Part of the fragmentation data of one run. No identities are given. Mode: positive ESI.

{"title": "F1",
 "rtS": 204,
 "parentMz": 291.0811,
 "productMz": [137.048, 159.033],
 "h": [17, 100]}

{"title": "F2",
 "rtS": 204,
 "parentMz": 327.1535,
 "productMz": [42.036, 59.061, 98.986, 137.048, 139.022, 156.969, 159.031, 196.178, 245.004, 310.100],
 "h": [9, 100, 10, 5, 1, 2, 9, 1, 1, 1]}

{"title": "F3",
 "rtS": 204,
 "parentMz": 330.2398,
 "productMz": [55.044, 59.064, 60.085, 67.058, 81.063, 85.028, 98.988, 105.071, 106.885, 109.102, 117.888, 123.092, 127.118, 133.016, 137.051, 154.013, 157.022, 270.920],
 "h": [9, 44, 18, 26, 9, 100, 26, 18, 9, 26, 9, 9, 9, 9, 26, 9, 9, 26]}

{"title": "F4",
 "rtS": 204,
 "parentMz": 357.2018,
 "productMz": [50.032, 72.081, 89.111, 95.092, 127.104, 129.117, 137.053, 202.976, 214.961, 228.871, 244.854, 251.135, 256.970, 270.917, 314.960, 320.013, 329.765, 338.745],
 "h": [8, 100, 47, 4, 4, 4, 17, 4, 13, 4, 4, 4, 13, 8, 4, 4, 4, 4]}

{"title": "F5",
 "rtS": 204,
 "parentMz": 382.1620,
 "productMz": [65.968, 72.077, 89.110, 114.072, 137.049, 180.979, 182.087, 214.969, 226.079, 254.911, 256.973, 258.975, 265.266, 268.969, 270.894, 296.926, 323.151, 362.237],
 "h": [25, 25, 50, 100, 100, 25, 50, 25, 25, 25, 25, 50, 25, 25, 25, 25, 25, 25]}

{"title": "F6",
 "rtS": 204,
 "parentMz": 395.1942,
 "productMz": [43.028, 59.063, 85.078, 110.072, 114.063, 127.099, 133.050, 147.087, 159.034, 173.016, 256.973, 259.292, 260.878, 262.996, 313.092, 331.920, 369.052, 378.278],
 "h": [3, 3, 24, 10, 3, 100, 3, 3, 8, 3, 3, 2, 2, 2, 3, 3, 3, 5]}

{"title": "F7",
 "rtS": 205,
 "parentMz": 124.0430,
 "productMz": [42.035, 51.024, 52.019, 53.040, 78.036, 79.044, 80.053, 83.000, 106.031, 122.027, 124.044],
 "h": [15, 1, 2, 14, 100, 5, 95, 1, 4, 2, 37]}

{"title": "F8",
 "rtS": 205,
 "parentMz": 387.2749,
 "productMz": [53.041, 59.062, 60.886, 72.081, 78.035, 80.050, 86.098, 106.030, 119.043, 122.000, 123.058, 124.044, 136.072, 171.156, 189.127, 199.153, 236.939, 375.253],
 "h": [11, 7, 7, 19, 74, 100, 31, 7, 4, 4, 4, 31, 7, 18, 14, 7, 7, 7]}

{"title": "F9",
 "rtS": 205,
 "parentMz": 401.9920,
 "productMz": [98.976, 127.083, 129.055, 132.912, 134.044, 137.163, 141.911, 148.010, 155.122, 159.036, 161.049, 173.081, 175.069, 191.793, 192.772, 256.970, 319.985, 337.985],
 "h": [34, 17, 17, 34, 17, 17, 17, 17, 17, 17, 17, 17, 17, 17, 17, 85, 100, 34]}

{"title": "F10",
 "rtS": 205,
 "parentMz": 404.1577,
 "productMz": [69.074, 85.028, 103.873, 110.901, 111.022, 115.846, 119.043, 121.949, 127.070, 135.100, 136.064, 137.048, 147.087, 153.806, 159.040, 165.904, 258.970, 277.974],
 "h": [1, 1, 1, 1, 1, 1, 1, 1, 1, 1, 49, 100, 1, 1, 1, 1, 3, 3]}

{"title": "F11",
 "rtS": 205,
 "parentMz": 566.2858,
 "productMz": [120.086, 137.053, 150.133, 165.108, 167.994, 192.037, 228.140, 229.132, 246.160, 259.113, 276.145, 297.687, 321.150, 338.166, 374.695, 376.192, 393.226, 405.016],
 "h": [49, 30, 10, 30, 20, 20, 20, 20, 20, 20, 100, 20, 30, 20, 20, 20, 39, 20]}

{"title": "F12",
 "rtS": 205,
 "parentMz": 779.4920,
 "productMz": [60.978, 163.832, 184.076, 190.162, 204.247, 210.111, 210.262, 228.900, 251.162, 264.770, 284.194, 292.146, 296.991, 297.762, 692.444, 701.512, 735.508, 779.486],
 "h": [26, 13, 26, 13, 13, 13, 13, 13, 13, 13, 13, 13, 13, 13, 26, 100, 26, 90]}

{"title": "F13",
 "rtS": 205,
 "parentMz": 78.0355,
 "productMz": [41.045, 41.987, 43.599, 43.910, 45.011, 46.970, 49.935, 55.603, 56.912, 57.020, 59.073, 59.734, 60.082, 60.610, 61.174, 61.517, 61.950, 73.651],
 "h": [86, 86, 100, 86, 86, 86, 86, 100, 86, 86, 86, 86, 86, 86, 86, 86, 86, 100]}

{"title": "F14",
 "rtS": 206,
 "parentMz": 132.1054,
 "productMz": [41.034, 42.035, 43.054, 44.050, 46.028, 53.028, 55.041, 55.912, 56.054, 61.017, 62.928, 66.944, 67.928, 68.048, 69.068, 72.058, 73.051, 85.071],
 "h": [25, 21, 25, 50, 21, 21, 21, 21, 21, 21, 100, 21, 21, 50, 25, 21, 21, 25]}

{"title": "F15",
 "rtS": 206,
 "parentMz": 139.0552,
 "productMz": [42.033, 42.907, 46.058, 55.895, 56.966, 57.965, 58.906, 60.024, 60.955, 64.919, 65.040, 70.067, 93.042, 94.029, 95.025, 109.076, 121.046, 123.089],
 "h": [3, 3, 3, 3, 100, 3, 3, 3, 3, 3, 3, 6, 10, 3, 3, 3, 6, 3]}

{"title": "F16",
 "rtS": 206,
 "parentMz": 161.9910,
 "productMz": [40.026, 43.024, 44.047, 45.058, 47.942, 48.900, 56.969, 60.078, 80.051, 92.029, 102.097, 103.030, 106.031, 107.064, 117.053, 118.063, 134.075, 135.063],
 "h": [21, 25, 21, 25, 21, 21, 25, 25, 50, 25, 50, 25, 25, 25, 25, 25, 100, 25]}

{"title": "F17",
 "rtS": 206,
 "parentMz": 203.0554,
 "productMz": [57.992, 58.996, 70.062, 71.050, 82.016, 82.999, 86.989, 97.037, 100.022, 101.953, 111.013, 116.014, 117.985, 125.021, 130.074, 134.075, 140.055, 161.988],
 "h": [40, 60, 20, 20, 40, 60, 40, 20, 100, 20, 60, 40, 20, 20, 20, 20, 17, 20]}

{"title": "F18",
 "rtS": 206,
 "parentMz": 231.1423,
 "productMz": [43.031, 47.979, 64.091, 69.069, 72.049, 77.046, 86.100, 88.107, 121.132, 140.027, 144.026, 145.130, 146.896, 147.073, 154.935, 195.191, 196.968, 213.059],
 "h": [20, 17, 17, 20, 20, 20, 100, 20, 20, 20, 17, 17, 17, 17, 20, 20, 20, 20]}

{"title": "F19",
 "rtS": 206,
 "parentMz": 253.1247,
 "productMz": [51.069, 57.068, 81.072, 83.036, 95.088, 96.083, 98.096, 98.986, 123.081, 124.117, 135.097, 139.100, 140.017, 144.070, 149.127, 151.097, 170.873, 208.046],
 "h": [50, 50, 50, 50, 50, 50, 50, 50, 50, 50, 50, 100, 50, 50, 50, 50, 50, 50]}

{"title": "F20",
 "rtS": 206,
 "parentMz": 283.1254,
 "productMz": [43.041, 82.033, 92.028, 93.073, 98.979, 102.059, 112.042, 116.971, 118.037, 121.026, 122.076, 123.086, 136.067, 144.048, 148.063, 176.061, 200.978, 241.997],
 "h": [3, 3, 3, 3, 13, 3, 5, 3, 3, 5, 5, 3, 100, 5, 5, 5, 8, 5]}

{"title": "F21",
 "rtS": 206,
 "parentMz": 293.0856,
 "productMz": [57.073, 98.979, 101.059, 124.977, 136.061, 159.038, 161.038, 180.033, 202.213, 213.954, 216.999, 219.120, 220.149, 221.785, 221.887, 229.113, 254.258, 280.762],
 "h": [33, 33, 33, 33, 67, 100, 33, 33, 33, 29, 29, 29, 29, 29, 29, 33, 67, 33]}

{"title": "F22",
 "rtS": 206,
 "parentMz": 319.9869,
 "productMz": [86.996, 98.975, 118.077, 132.880, 139.037, 155.030, 159.002, 204.848, 205.954, 206.133, 208.144, 209.116, 230.750, 234.824, 257.967, 271.040, 278.713, 278.940],
 "h": [50, 50, 50, 50, 50, 100, 50, 43, 43, 43, 43, 43, 50, 50, 50, 50, 50, 50]}

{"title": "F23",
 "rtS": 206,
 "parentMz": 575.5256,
 "productMz": [53.072, 68.060, 97.103, 160.139, 161.840, 214.160, 299.681, 311.979, 358.936, 361.382, 378.237, 391.108, 393.932, 417.961, 445.823, 446.904, 465.683, 575.526],
 "h": [25, 25, 25, 25, 25, 25, 25, 25, 25, 25, 25, 25, 25, 25, 25, 25, 25, 100]}

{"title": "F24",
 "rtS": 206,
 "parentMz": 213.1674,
 "productMz": [42.963, 98.974, 113.106, 126.978, 134.906, 136.041, 137.872, 138.915, 144.129, 145.089, 146.181, 148.147, 149.034, 151.045, 152.189, 153.073, 154.029, 197.100],
 "h": [100, 100, 100, 100, 86, 86, 86, 100, 86, 86, 86, 86, 86, 86, 86, 86, 86, 100]}

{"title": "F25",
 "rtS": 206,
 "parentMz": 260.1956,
 "productMz": [60.082, 71.088, 85.032, 98.978, 144.109, 201.124, 260.193],
 "h": [6, 2, 100, 18, 2, 1, 1]}

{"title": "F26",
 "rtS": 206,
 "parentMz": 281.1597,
 "productMz": [40.962, 56.967, 57.068, 58.062, 60.083, 72.081, 85.033, 98.979, 136.070, 149.026, 150.033, 151.038, 164.061, 165.061, 194.932, 198.983, 209.084, 263.185],
 "h": [8, 8, 8, 8, 17, 34, 100, 34, 25, 25, 17, 34, 17, 17, 25, 34, 17, 17]}

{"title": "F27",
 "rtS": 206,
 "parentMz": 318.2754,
 "productMz": [97.071, 98.979, 102.089, 106.089, 111.090, 126.959, 136.070, 144.930, 147.083, 148.092, 154.937, 156.945, 172.948, 207.020, 256.975, 257.978, 300.268, 318.273],
 "h": [18, 54, 36, 18, 18, 18, 18, 18, 36, 36, 18, 18, 54, 36, 72, 36, 54, 100]}

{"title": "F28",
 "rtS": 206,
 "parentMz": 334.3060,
 "productMz": [84.081, 98.976, 140.981, 144.834, 147.059, 168.878, 184.914, 186.041, 186.893, 230.095, 232.939, 244.138, 249.281, 266.132, 280.275, 298.286, 300.177, 305.060],
 "h": [50, 100, 50, 50, 50, 50, 50, 50, 50, 50, 50, 50, 50, 50, 100, 50, 50, 50]}

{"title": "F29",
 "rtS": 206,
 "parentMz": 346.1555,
 "productMz": [43.043, 74.070, 76.024, 98.989, 101.000, 136.066, 137.082, 156.971, 159.013, 174.994, 175.920, 176.993, 180.107, 187.913, 195.776, 200.980, 202.976, 228.136],
 "h": [20, 20, 20, 100, 20, 20, 20, 40, 20, 40, 20, 20, 20, 20, 20, 40, 20, 20]}

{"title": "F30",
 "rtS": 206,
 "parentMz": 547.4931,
 "productMz": [57.974, 64.907, 70.066, 78.989, 121.890, 122.882, 175.929, 216.099, 228.843, 240.254, 258.188, 274.175, 308.716, 311.860, 403.800, 424.346, 427.205, 547.495],
 "h": [33, 33, 33, 33, 33, 33, 33, 33, 33, 33, 33, 33, 33, 67, 33, 33, 33, 100]}

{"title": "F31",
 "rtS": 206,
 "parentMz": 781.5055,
 "productMz": [184.083, 188.223, 242.923, 249.792, 257.196, 348.055, 364.039, 366.836, 397.931, 427.414, 439.993, 477.119, 496.063, 515.972, 537.052, 547.475, 565.002, 781.508],
 "h": [20, 20, 20, 20, 20, 20, 20, 20, 20, 20, 20, 20, 20, 20, 20, 20, 20, 100]}

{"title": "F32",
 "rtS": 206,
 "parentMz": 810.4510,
 "productMz": [144.141, 149.077, 157.992, 161.908, 197.220, 199.898, 206.208, 232.810, 258.103, 261.035, 483.053, 508.267, 557.716, 593.027, 625.532, 781.500, 794.994, 810.459],
 "h": [10, 10, 20, 10, 10, 10, 10, 10, 10, 10, 20, 20, 20, 20, 20, 20, 20, 100]}

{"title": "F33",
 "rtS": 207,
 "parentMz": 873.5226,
 "productMz": [126.895, 131.914, 135.844, 146.843, 168.045, 170.018, 192.017, 215.963, 225.990, 232.178, 237.229, 239.868, 240.912, 246.793, 253.115, 547.485, 625.557, 637.327],
 "h": [12, 12, 12, 12, 12, 12, 12, 12, 12, 12, 12, 12, 12, 25, 12, 100, 25, 25]}

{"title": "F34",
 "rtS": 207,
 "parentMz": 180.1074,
 "productMz": [40.053, 41.042, 42.043, 56.966, 57.071, 80.056, 93.060, 94.067, 95.036, 97.994, 108.086, 120.088, 134.106, 135.097, 137.112, 162.062, 165.087, 180.107],
 "h": [7, 7, 7, 31, 8, 8, 38, 15, 8, 15, 100, 8, 15, 8, 23, 8, 15, 38]}

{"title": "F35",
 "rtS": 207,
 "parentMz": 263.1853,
 "productMz": [78.986, 98.979, 101.008, 103.074, 104.993, 108.077, 115.027, 122.075, 147.059, 156.985, 176.924, 180.108, 199.090, 231.072, 232.071, 233.091, 235.095, 245.169],
 "h": [25, 25, 25, 25, 100, 25, 25, 25, 25, 25, 25, 50, 25, 25, 50, 25, 25, 50]}

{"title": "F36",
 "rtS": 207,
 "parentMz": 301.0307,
 "productMz": [46.066, 54.016, 83.021, 84.035, 96.059, 97.992, 98.975, 101.974, 102.974, 112.928, 130.935, 135.882, 142.934, 151.100, 159.879, 174.935, 200.942, 218.952],
 "h": [17, 17, 17, 17, 17, 17, 100, 17, 17, 33, 33, 17, 17, 17, 17, 50, 33, 94]}

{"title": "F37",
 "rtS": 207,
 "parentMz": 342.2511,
 "productMz": [46.065, 70.067, 73.083, 74.102, 81.072, 86.103, 98.981, 102.997, 116.877, 137.051, 193.041, 198.981, 214.961, 215.974, 240.991, 242.998, 259.016, 259.953],
 "h": [10, 26, 5, 10, 5, 10, 43, 5, 5, 15, 10, 10, 20, 10, 100, 10, 10, 10]}

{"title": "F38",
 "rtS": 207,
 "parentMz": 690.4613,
 "productMz": [122.997, 157.191, 173.201, 179.056, 179.233, 184.083, 186.198, 194.101, 213.213, 218.195, 223.859, 248.242, 250.212, 288.893, 296.215, 517.327, 575.506, 660.944],
 "h": [25, 25, 25, 25, 25, 100, 25, 25, 25, 25, 25, 25, 25, 25, 25, 50, 50, 50]}

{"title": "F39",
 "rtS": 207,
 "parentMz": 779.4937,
 "productMz": [159.968, 180.958, 184.081, 200.095, 224.141, 229.984, 233.987, 240.269, 250.074, 260.116, 289.306, 295.917, 301.984, 307.892, 522.046, 701.527, 736.884, 779.497],
 "h": [6, 6, 25, 6, 6, 6, 6, 6, 6, 6, 6, 6, 6, 6, 13, 34, 13, 100]}

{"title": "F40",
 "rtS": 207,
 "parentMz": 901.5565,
 "productMz": [126.142, 144.030, 163.020, 173.077, 234.066, 241.071, 254.223, 387.758, 405.001, 406.374, 410.282, 413.856, 418.153, 418.674, 428.170, 455.402, 575.533, 779.497],
 "h": [14, 14, 14, 14, 14, 14, 14, 14, 14, 14, 14, 14, 14, 14, 14, 27, 100, 41]}

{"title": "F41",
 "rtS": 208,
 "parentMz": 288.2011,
 "productMz": [57.070, 72.081, 86.098, 102.080, 104.993, 106.086, 107.086, 107.985, 109.030, 111.057, 114.942, 119.113, 123.120, 124.055, 126.057, 153.059, 226.130, 286.357],
 "h": [50, 100, 100, 25, 50, 25, 25, 25, 25, 25, 25, 25, 25, 25, 25, 50, 50, 50]}

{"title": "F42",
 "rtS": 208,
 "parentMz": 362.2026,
 "productMz": [46.065, 70.070, 119.087, 122.062, 123.042, 129.068, 130.092, 130.943, 134.011, 147.082, 165.996, 172.114, 172.950, 214.967, 220.915, 234.912, 260.969, 300.260],
 "h": [26, 18, 9, 9, 9, 9, 9, 9, 9, 44, 18, 18, 35, 18, 18, 18, 100, 18]}

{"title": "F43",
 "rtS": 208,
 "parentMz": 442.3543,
 "productMz": [124.100, 126.071, 127.077, 128.934, 134.937, 136.097, 138.030, 139.059, 142.157, 157.884, 158.105, 159.043, 162.972, 164.176, 171.996, 175.126, 256.970, 442.355],
 "h": [16, 16, 16, 16, 16, 16, 16, 16, 16, 16, 16, 16, 16, 16, 16, 32, 64, 100]}

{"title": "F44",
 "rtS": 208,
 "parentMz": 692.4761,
 "productMz": [40.961, 184.080, 196.891, 198.914, 207.785, 208.182, 211.840, 232.174, 240.805, 256.770, 256.975, 260.191, 365.889, 435.149, 442.346, 505.577, 559.300, 588.832],
 "h": [18, 100, 9, 9, 9, 9, 9, 9, 9, 9, 9, 9, 18, 18, 18, 18, 18, 18]}

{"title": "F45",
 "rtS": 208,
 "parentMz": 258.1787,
 "productMz": [45.946, 51.000, 57.035, 65.887, 69.073, 70.066, 85.029, 98.979, 99.976, 100.087, 118.082, 139.094, 154.939, 157.019, 175.929, 205.885, 221.996, 224.809],
 "h": [5, 5, 9, 5, 5, 5, 66, 100, 5, 5, 5, 5, 9, 5, 9, 5, 5, 5]}

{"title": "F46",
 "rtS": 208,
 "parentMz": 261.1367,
 "productMz": [54.983, 60.082, 60.919, 61.082, 71.950, 85.030, 86.035, 86.992, 98.978, 99.085, 99.981, 100.977, 102.059, 102.970, 132.013, 135.032, 137.044, 158.930],
 "h": [11, 21, 11, 11, 21, 100, 32, 11, 79, 11, 21, 11, 11, 32, 11, 11, 21, 21]}

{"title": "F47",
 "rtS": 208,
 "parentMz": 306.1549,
 "productMz": [59.064, 85.030, 86.098, 96.930, 98.985, 100.043, 106.971, 124.080, 144.087, 150.097, 159.098, 170.057, 174.059, 180.788, 202.076, 204.175, 220.965, 251.024],
 "h": [33, 33, 67, 33, 33, 33, 33, 33, 67, 33, 100, 33, 33, 33, 33, 33, 67, 67]}

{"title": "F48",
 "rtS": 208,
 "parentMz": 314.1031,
 "productMz": [46.068, 69.033, 75.028, 81.074, 93.085, 97.030, 98.975, 109.096, 112.000, 136.066, 137.049, 152.078, 154.935, 164.054, 178.077, 214.965, 232.759, 254.945],
 "h": [5, 5, 2, 2, 2, 26, 5, 2, 2, 64, 100, 7, 5, 7, 7, 7, 5, 5]}

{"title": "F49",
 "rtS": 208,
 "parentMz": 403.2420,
 "productMz": [56.994, 97.040, 136.067, 137.051, 138.060, 148.919, 210.026, 235.121, 251.982, 252.181, 255.142, 260.962, 262.921, 281.349, 316.933, 320.929, 343.003, 349.289],
 "h": [25, 25, 75, 50, 25, 25, 25, 25, 21, 100, 21, 25, 25, 25, 25, 25, 25, 25]}

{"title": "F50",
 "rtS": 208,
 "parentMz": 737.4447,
 "productMz": [122.036, 183.150, 222.178, 242.032, 248.791, 249.816, 281.840, 342.113, 344.212, 354.054, 358.790, 365.328, 406.289, 456.347, 469.156, 555.551, 593.219, 596.441],
 "h": [50, 50, 50, 100, 50, 50, 50, 50, 50, 50, 50, 50, 50, 50, 50, 100, 100, 100]}

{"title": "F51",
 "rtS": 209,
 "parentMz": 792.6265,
 "productMz": [147.955, 154.902, 158.178, 171.946, 180.979, 184.074, 188.897, 212.829, 216.118, 223.933, 246.741, 296.067, 308.819, 331.355, 376.983, 386.453, 521.610, 551.639],
 "h": [50, 50, 50, 50, 50, 50, 50, 50, 50, 50, 50, 50, 100, 50, 50, 50, 100, 100]}

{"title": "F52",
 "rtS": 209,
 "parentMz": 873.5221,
 "productMz": [101.089, 192.838, 198.177, 211.000, 216.054, 217.063, 227.777, 249.827, 255.286, 258.979, 264.194, 354.001, 436.158, 547.491, 562.312, 686.783, 792.622, 846.626],
 "h": [16, 8, 8, 8, 8, 8, 8, 8, 8, 8, 8, 16, 16, 100, 16, 16, 16, 16]}

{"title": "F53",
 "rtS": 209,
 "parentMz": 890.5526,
 "productMz": [159.849, 177.111, 194.124, 200.972, 295.323, 307.680, 308.067, 310.838, 312.719, 313.786, 393.330, 415.459, 547.498, 583.823, 753.307, 770.889, 824.862, 828.854],
 "h": [11, 11, 11, 11, 11, 11, 11, 11, 11, 11, 11, 11, 100, 23, 23, 23, 23, 23]}

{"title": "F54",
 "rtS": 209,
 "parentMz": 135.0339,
 "productMz": [41.938, 42.918, 43.950, 46.007, 47.018, 48.029, 49.993, 51.946, 53.015, 54.041, 54.901, 58.066, 61.931, 62.066, 76.972, 80.026, 91.061, 107.052],
 "h": [43, 43, 43, 43, 43, 43, 43, 43, 43, 50, 43, 43, 43, 43, 50, 50, 50, 100]}

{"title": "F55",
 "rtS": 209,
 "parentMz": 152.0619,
 "productMz": [43.031, 55.031, 80.026, 82.042, 93.011, 107.039, 109.052, 110.038, 134.049, 135.035, 152.061],
 "h": [6, 6, 3, 8, 1, 5, 6, 47, 4, 100, 18]}

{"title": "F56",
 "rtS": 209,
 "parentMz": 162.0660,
 "productMz": [43.019, 44.052, 44.982, 46.996, 56.048, 70.063, 73.011, 74.027, 90.041, 95.875, 102.092, 107.063, 109.054, 110.036, 134.076, 135.035, 145.045, 152.061],
 "h": [10, 20, 20, 10, 30, 30, 40, 20, 20, 20, 20, 30, 20, 74, 30, 100, 20, 30]}

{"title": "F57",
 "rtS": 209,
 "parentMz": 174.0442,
 "productMz": [42.031, 43.023, 55.055, 69.067, 72.084, 82.049, 82.947, 84.046, 85.080, 96.052, 101.013, 110.098, 114.096, 117.041, 128.081, 130.071, 132.056, 157.918],
 "h": [33, 67, 100, 33, 67, 33, 33, 33, 33, 33, 33, 33, 67, 33, 33, 100, 33, 67]}

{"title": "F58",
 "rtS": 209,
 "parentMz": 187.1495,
 "productMz": [46.065, 56.049, 71.902, 73.067, 81.050, 88.024, 97.071, 99.035, 103.112, 111.927, 118.903, 120.111, 120.919, 130.063, 133.857, 155.166, 172.086, 176.864],
 "h": [67, 67, 33, 33, 67, 100, 33, 33, 33, 33, 29, 29, 29, 33, 33, 33, 33, 33]}

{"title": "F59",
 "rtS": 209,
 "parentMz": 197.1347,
 "productMz": [45.034, 46.065, 56.967, 70.961, 82.043, 96.054, 109.055, 110.038, 114.949, 134.047, 135.035, 152.061, 153.059],
 "h": [1, 8, 1, 1, 1, 1, 2, 21, 1, 2, 40, 100, 1]}

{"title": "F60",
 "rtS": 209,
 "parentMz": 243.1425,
 "productMz": [41.998, 54.989, 55.988, 59.063, 59.911, 69.073, 71.021, 84.046, 86.098, 98.975, 100.977, 102.970, 110.045, 127.056, 129.065, 130.072, 135.040, 152.061],
 "h": [17, 17, 17, 17, 17, 17, 17, 100, 83, 66, 33, 17, 17, 17, 17, 17, 50, 83]}

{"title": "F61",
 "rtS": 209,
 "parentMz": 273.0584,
 "productMz": [48.957, 57.070, 59.036, 68.985, 76.028, 81.047, 104.077, 107.048, 122.095, 132.857, 135.036, 142.033, 146.920, 152.066, 154.942, 172.878, 190.917, 194.122],
 "h": [50, 100, 50, 50, 50, 50, 100, 50, 50, 50, 100, 50, 50, 100, 100, 50, 100, 100]}

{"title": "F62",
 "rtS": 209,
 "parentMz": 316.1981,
 "productMz": [44.051, 55.019, 86.107, 98.975, 102.055, 132.108, 136.066, 139.095, 154.934, 164.063, 165.081, 196.954, 198.963, 210.974, 212.977, 214.961, 241.995, 297.959],
 "h": [20, 20, 20, 60, 20, 20, 100, 20, 40, 20, 20, 20, 20, 20, 20, 80, 40, 40]}

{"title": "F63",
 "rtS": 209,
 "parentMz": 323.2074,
 "productMz": [65.069, 73.078, 98.978, 104.992, 129.049, 147.978, 157.121, 172.079, 180.981, 218.902, 239.214, 240.991, 250.207, 256.961, 257.742, 259.009, 273.087, 305.195],
 "h": [5, 5, 70, 5, 5, 5, 5, 5, 5, 5, 5, 100, 5, 5, 5, 5, 5, 16]}

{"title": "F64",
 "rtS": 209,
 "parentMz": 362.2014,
 "productMz": [42.921, 66.950, 70.067, 98.986, 104.058, 120.088, 146.071, 147.085, 154.926, 171.094, 172.112, 172.950, 204.951, 214.959, 218.116, 240.997, 260.967, 300.268],
 "h": [25, 25, 50, 25, 25, 25, 25, 100, 25, 25, 50, 50, 25, 50, 25, 50, 50, 50]}

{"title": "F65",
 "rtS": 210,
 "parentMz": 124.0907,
 "productMz": [41.910, 42.035, 42.912, 43.916, 44.990, 51.074, 52.023, 53.998, 67.926, 78.037, 79.039, 80.054, 81.059, 82.998, 101.010, 105.026, 107.071, 111.005],
 "h": [2, 100, 2, 2, 2, 2, 2, 2, 2, 12, 2, 12, 2, 10, 5, 2, 2, 10]}

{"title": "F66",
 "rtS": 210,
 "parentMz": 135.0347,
 "productMz": [42.021, 42.995, 47.059, 48.072, 53.013, 55.936, 59.907, 61.084, 67.031, 68.043, 68.941, 72.102, 77.031, 80.051, 83.005, 93.012, 107.055, 111.016],
 "h": [43, 50, 43, 43, 100, 43, 43, 50, 50, 43, 43, 43, 50, 100, 50, 100, 50, 50]}

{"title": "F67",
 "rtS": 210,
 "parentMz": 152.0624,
 "productMz": [43.030, 55.030, 80.027, 82.040, 93.009, 107.038, 109.055, 110.036, 134.048, 135.033, 152.060],
 "h": [8, 5, 3, 7, 2, 5, 4, 42, 5, 100, 16]}

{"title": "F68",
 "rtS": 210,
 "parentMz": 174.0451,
 "productMz": [54.987, 65.013, 69.080, 70.068, 71.068, 80.026, 82.044, 107.039, 109.054, 110.039, 111.084, 112.037, 112.924, 123.067, 130.067, 134.052, 135.031, 152.060],
 "h": [4, 4, 4, 4, 4, 4, 18, 7, 7, 61, 4, 4, 7, 4, 11, 7, 100, 21]}

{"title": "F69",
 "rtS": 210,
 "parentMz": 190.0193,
 "productMz": [46.064, 48.055, 57.939, 59.029, 65.948, 72.083, 85.060, 91.033, 92.974, 94.953, 95.069, 97.023, 98.060, 102.974, 106.969, 109.064, 118.066, 156.071],
 "h": [50, 50, 50, 50, 50, 50, 50, 50, 50, 50, 50, 50, 50, 50, 50, 50, 100, 100]}

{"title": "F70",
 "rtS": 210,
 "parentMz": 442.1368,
 "productMz": [138.915, 142.066, 159.032, 174.044, 177.105, 181.984, 184.873, 193.088, 201.768, 203.777, 214.178, 223.874, 256.972, 257.969, 281.165, 291.082, 296.962, 356.984],
 "h": [6, 6, 44, 100, 6, 6, 6, 6, 6, 6, 6, 6, 32, 13, 13, 54, 13, 13]}

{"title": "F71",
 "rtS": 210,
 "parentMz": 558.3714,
 "productMz": [145.872, 159.022, 168.054, 172.030, 174.042, 175.070, 176.985, 195.132, 205.951, 238.729, 240.748, 268.231, 293.689, 296.693, 299.214, 338.975, 482.565, 515.356],
 "h": [50, 50, 100, 50, 50, 50, 50, 50, 50, 50, 50, 100, 50, 50, 50, 100, 100, 100]}

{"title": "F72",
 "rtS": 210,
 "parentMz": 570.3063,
 "productMz": [138.863, 141.969, 145.104, 147.122, 149.134, 155.857, 161.136, 168.112, 171.125, 175.124, 177.109, 199.804, 201.141, 260.059, 316.923, 385.285, 398.281, 510.861],
 "h": [4, 4, 4, 7, 4, 4, 4, 4, 4, 4, 4, 4, 4, 7, 7, 100, 7, 7]}

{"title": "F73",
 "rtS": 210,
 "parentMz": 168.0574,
 "productMz": [44.032, 66.020, 67.058, 68.057, 77.042, 81.045, 82.953, 84.993, 85.972, 94.069, 95.051, 96.062, 104.141, 105.051, 106.066, 107.038, 122.064, 150.065],
 "h": [12, 12, 37, 12, 25, 12, 12, 12, 12, 97, 12, 12, 12, 12, 12, 12, 79, 100]}

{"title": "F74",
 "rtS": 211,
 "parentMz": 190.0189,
 "productMz": [43.021, 56.052, 72.027, 77.024, 85.064, 111.050, 112.928, 118.066, 122.065, 127.064, 128.046, 128.988, 130.067, 130.872, 145.091, 145.848, 173.049, 185.914],
 "h": [50, 50, 50, 50, 50, 50, 50, 100, 50, 43, 50, 43, 43, 50, 50, 50, 50, 50]}

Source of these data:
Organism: Homo sapiens
Mass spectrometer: ABI Sciex 6600 TripleTOF
Preparation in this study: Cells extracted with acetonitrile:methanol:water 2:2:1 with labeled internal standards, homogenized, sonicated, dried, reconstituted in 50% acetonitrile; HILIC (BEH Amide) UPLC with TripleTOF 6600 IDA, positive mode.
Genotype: wild type
Material: breast cancer cells
Strain: MCF-7
This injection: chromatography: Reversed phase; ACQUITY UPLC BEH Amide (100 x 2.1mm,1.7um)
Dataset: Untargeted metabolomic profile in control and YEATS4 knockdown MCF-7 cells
